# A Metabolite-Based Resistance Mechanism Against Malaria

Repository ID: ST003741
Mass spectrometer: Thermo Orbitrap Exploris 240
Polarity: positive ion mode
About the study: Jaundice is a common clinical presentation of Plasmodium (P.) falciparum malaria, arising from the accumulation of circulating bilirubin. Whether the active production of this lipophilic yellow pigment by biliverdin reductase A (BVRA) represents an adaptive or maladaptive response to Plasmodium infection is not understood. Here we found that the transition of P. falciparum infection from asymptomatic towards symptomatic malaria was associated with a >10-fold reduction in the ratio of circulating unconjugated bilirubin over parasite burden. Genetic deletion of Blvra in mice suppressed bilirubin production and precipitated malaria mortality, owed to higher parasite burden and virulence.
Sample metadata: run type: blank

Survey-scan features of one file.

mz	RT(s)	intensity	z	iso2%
142.0972	456	1.4e4	-	-
178.1586	456	1.1e4	-	-
146.1537	456	1.0e4	-	-
201.1093	457	9.8e3	-	-
71.0602	458	9.9e3	-	-
222.1121	459	1.9e4	-	-
454.3730	459	1.2e4	-	-
141.1132	459	1.2e4	-	-
183.0198	459	1.0e4	-	-
89.0788	460	1.5e4	-	-
253.1641	460	1.5e4	-	-
436.3988	460	1.3e4	-	-
389.2570	460	1.1e4	-	-
354.2845	460	1.0e4	-	-
284.2062	461	6.3e4	1	-
352.2452	461	1.5e4	-	-
422.3833	461	1.3e4	-	-
312.2376	461	1.2e4	-	-
367.2684	463	1.3e4	-	-
297.8635	463	2.5e4	-	-
312.8393	464	1.4e4	-	-
202.9152	464	1.2e4	-	-
107.9666	464	9.8e3	-	-
131.1176	465	6.7e4	-	-
74.0985	465	1.4e4	-	-
375.8793	465	1.3e4	-	-
254.2667	465	1.2e4	-	-
500.3783	465	1.0e4	-	-
354.2843	465	1.0e4	-	-
182.9848	466	1.2e4	-	-
171.1852	466	1.0e4	-	-
313.8371	467	2.4e4	-	-
258.8989	467	2.2e4	-	-
232.8962	467	1.6e4	-	-
338.8419	467	1.5e4	-	-
72.0442	467	1.1e4	-	-
381.8246	467	1.1e4	-	-
329.8110	467	1.0e4	-	-
305.1477	468	5.9e4	-	-
189.0520	468	4.6e4	-	-
323.8660	468	4.0e4	-	-
79.9895	468	3.9e4	-	-
146.1649	468	3.4e4	-	-
210.0887	468	3.3e4	-	-
266.1513	468	3.2e4	-	-
242.9250	468	3.1e4	-	-
321.1305	468	2.9e4	-	-
307.1431	468	2.5e4	-	-
254.8808	468	2.4e4	-	-
112.8955	468	1.9e4	-	-
339.8398	468	1.8e4	-	-
160.1806	468	1.7e4	-	-
409.2707	468	1.7e4	-	-
315.1563	468	1.7e4	-	-
122.9243	468	1.7e4	-	-
391.8532	468	1.6e4	-	-
270.8547	468	1.4e4	-	-
231.0989	468	1.4e4	-	-
211.0839	468	1.3e4	-	-
289.1406	468	1.3e4	-	-
248.8701	468	1.2e4	-	-
158.1172	468	1.1e4	-	-
471.7962	468	1.0e4	-	-
407.8271	468	9.7e3	-	-
322.8681	469	2.6e4	-	-
357.2392	469	1.6e4	-	-
365.1565	469	1.5e4	-	-
202.9980	470	9.8e3	-	-
388.8329	471	1.3e4	-	-
324.8636	471	9.7e3	-	-
365.3449	472	1.3e4	-	-
307.8923	473	3.8e4	-	-
497.4233	473	1.3e4	-	-
143.9966	473	1.0e4	-	-
185.9775	474	1.1e4	-	-
608.3840	474	1.1e4	-	-
498.3991	474	1.1e4	-	-
226.9511	475	2.6e4	-	-
177.1383	475	1.8e4	-	-
402.2327	475	1.1e4	-	-
297.2895	475	1.0e4	-	-
187.1073	476	1.3e4	-	-
455.8224	476	1.3e4	-	-
308.8898	476	1.1e4	-	-
253.1643	476	1.1e4	-	-
207.1587	476	9.8e3	-	-
456.8203	476	9.7e3	-	-
202.9151	477	1.3e4	-	-
267.1797	478	1.2e4	-	-
389.2501	478	1.2e4	-	-
71.0602	478	1.0e4	-	-
196.1540	478	1.0e4	-	-
253.1279	478	1.0e4	-	-
228.0072	479	3.0e4	-	-
332.3429	479	1.4e4	-	-
112.0503	479	1.2e4	-	-
360.8743	480	2.5e4	-	-
142.1224	480	1.0e4	-	-
158.9630	481	1.1e4	-	-
120.0805	481	9.7e3	-	-
306.8944	482	2.5e4	-	-
382.2793	482	1.1e4	-	-
284.3308	482	1.0e4	-	-
185.9775	483	1.3e4	-	-
62.0599	483	1.3e4	-	-
100.9667	483	1.2e4	-	-
218.1495	483	1.2e4	-	-
186.1121	484	1.0e4	-	-
288.1800	484	9.7e3	-	-
350.8455	485	1.3e4	-	-
212.9439	486	4.8e4	-	-
202.9983	486	1.1e4	-	-
163.9647	486	1.1e4	-	-
171.1125	486	1.0e4	-	-
194.9747	486	1.9e4	-	-
161.9831	486	1.0e4	-	-
293.8846	488	1.1e4	-	-
270.1907	488	1.0e4	-	-
211.9461	488	1.0e4	-	-
374.8815	488	1.0e4	-	-
226.0117	489	6.7e4	-	-
95.0601	489	1.9e4	-	-
302.1956	489	1.3e4	-	-
240.9024	489	1.1e4	-	-
270.1544	489	1.0e4	-	-
410.3471	489	9.6e3	-	-
387.8351	490	1.9e4	-	-
195.9931	491	1.6e4	-	-
365.1565	491	1.0e4	-	-
303.8833	492	1.0e4	-	-
396.3314	492	1.0e4	-	-
187.9809	493	1.8e4	-	-
101.1071	493	1.5e4	-	-
183.0198	493	1.3e4	-	-
616.1751	493	1.1e4	-	-
143.9966	493	9.8e3	-	-
144.1016	494	1.1e4	-	-
73.0840	494	1.0e4	-	-
312.2376	494	9.6e3	-	-
162.9807	495	2.1e4	-	-
149.9525	495	1.8e4	-	-
119.1176	495	1.7e4	-	-
254.2667	495	1.0e4	-	-
377.3256	495	9.7e3	-	-
307.8920	496	2.5e4	-	-
306.8944	496	1.9e4	-	-
127.1227	496	1.4e4	-	-
182.9807	496	1.3e4	-	-
440.3574	496	1.3e4	-	-
163.9648	496	1.3e4	-	-
362.8696	496	1.2e4	-	-
310.9116	496	1.2e4	-	-
403.8091	496	1.1e4	-	-
308.2790	496	1.0e4	-	-
212.1642	496	1.0e4	-	-
103.1227	497	6.3e4	-	-
361.8720	497	3.1e4	-	-
133.1050	497	1.9e4	-	-
183.1125	497	1.3e4	-	-
337.3136	497	1.2e4	-	-
199.9878	497	1.0e4	-	-
187.1073	497	9.7e3	-	-
227.1275	497	1.3e4	-	-
628.4981	497	1.2e4	-	-
212.1059	497	1.1e4	-	-
160.9852	498	4.9e4	-	-
309.9135	498	1.3e4	-	-
129.1384	498	1.2e4	-	-
163.1227	498	1.2e4	-	-
127.0863	499	2.2e4	-	-
296.8654	499	1.5e4	-	-
480.3340	499	1.4e4	-	-
124.0754	500	1.5e4	-	-
168.1573	500	1.1e4	-	-
202.9984	500	9.8e3	-	-
393.2969	501	1.9e4	-	-
709.5136	501	1.7e4	-	-
186.1961	501	1.3e4	-	-
376.3245	502	1.8e4	-	-
319.1357	502	1.4e4	-	-
210.1344	502	1.2e4	-	-
187.9309	503	4.2e4	-	-
215.9829	503	3.4e4	-	-
275.1097	503	3.1e4	-	-
218.9778	503	3.0e4	-	-
228.9574	503	2.3e4	-	-
341.7092	503	2.3e4	-	-
416.3726	503	2.2e4	-	-
139.0499	503	2.2e4	-	-
382.7109	503	1.9e4	-	-
287.1460	503	1.9e4	-	-
178.9490	503	1.8e4	-	-
283.7507	503	1.6e4	-	-
176.9535	503	1.6e4	-	-
112.8955	503	1.4e4	-	-
226.1797	503	1.3e4	-	-
227.7893	503	1.3e4	-	-
233.1855	503	1.2e4	-	-
270.1543	503	1.1e4	-	-
341.2428	503	1.1e4	-	-
